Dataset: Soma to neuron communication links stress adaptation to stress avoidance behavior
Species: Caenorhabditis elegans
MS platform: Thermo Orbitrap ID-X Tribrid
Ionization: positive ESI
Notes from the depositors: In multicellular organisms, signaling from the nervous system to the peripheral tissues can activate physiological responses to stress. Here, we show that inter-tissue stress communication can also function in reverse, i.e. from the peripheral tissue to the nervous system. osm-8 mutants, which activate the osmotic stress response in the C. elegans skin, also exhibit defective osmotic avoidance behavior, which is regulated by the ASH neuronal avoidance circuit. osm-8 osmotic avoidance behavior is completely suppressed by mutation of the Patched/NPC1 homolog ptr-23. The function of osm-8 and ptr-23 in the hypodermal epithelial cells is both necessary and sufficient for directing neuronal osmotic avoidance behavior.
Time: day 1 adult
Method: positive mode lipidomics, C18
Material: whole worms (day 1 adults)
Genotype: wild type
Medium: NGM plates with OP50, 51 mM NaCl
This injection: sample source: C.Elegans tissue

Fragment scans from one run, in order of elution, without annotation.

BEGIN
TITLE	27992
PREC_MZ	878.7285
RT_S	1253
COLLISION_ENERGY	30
# m/z (Th)	norm. int.
267.006	249
378.800	240
389.970	251
577.512	353
610.492	266
706.473	317
878.728	1000
END

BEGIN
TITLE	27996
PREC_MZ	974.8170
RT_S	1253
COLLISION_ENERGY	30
# m/z (Th)	norm. int.
102.128	1000
103.131	431
152.989	392
362.141	432
591.014	378
655.560	496
927.300	404
END

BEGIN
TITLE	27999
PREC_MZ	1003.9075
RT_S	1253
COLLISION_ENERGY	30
# m/z (Th)	norm. int.
166.100	744
250.019	738
366.955	828
854.029	1000
END

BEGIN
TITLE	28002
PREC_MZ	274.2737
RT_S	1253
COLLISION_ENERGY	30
# m/z (Th)	norm. int.
74.762	327
90.531	368
92.182	331
159.795	286
274.274	1000
END

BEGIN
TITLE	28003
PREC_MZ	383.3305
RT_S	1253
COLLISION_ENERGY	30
# m/z (Th)	norm. int.
56.968	182
82.902	186
83.933	200
149.004	188
155.128	178
383.328	1000
END

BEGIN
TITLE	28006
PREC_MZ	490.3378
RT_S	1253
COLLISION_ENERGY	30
# m/z (Th)	norm. int.
63.364	467
65.009	534
88.112	1000
102.128	788
135.664	623
290.542	521
END

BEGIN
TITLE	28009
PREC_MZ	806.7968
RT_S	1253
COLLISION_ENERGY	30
# m/z (Th)	norm. int.
88.112	382
114.941	159
184.073	1000
475.822	190
521.460	198
END

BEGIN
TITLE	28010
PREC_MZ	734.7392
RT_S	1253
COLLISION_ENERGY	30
# m/z (Th)	norm. int.
83.291	1000
231.177	820
238.701	919
END

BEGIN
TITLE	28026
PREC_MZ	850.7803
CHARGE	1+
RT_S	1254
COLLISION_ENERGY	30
# m/z (Th)	norm. int.
95.086	846
109.101	637
135.117	402
551.497	747
552.497	1000
553.503	780
565.508	453
591.526	423
592.527	480
593.538	340
END

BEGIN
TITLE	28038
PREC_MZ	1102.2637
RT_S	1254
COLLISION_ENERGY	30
# m/z (Th)	norm. int.
115.604	934
129.008	854
164.832	1000
183.429	951
548.122	888
END

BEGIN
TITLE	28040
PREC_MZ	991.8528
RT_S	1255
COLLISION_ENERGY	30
# m/z (Th)	norm. int.
567.601	912
904.334	1000
END

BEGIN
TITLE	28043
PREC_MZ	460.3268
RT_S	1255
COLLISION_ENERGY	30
# m/z (Th)	norm. int.
88.112	646
102.127	1000
119.085	772
159.065	583
313.303	348
349.093	323
383.317	396
END
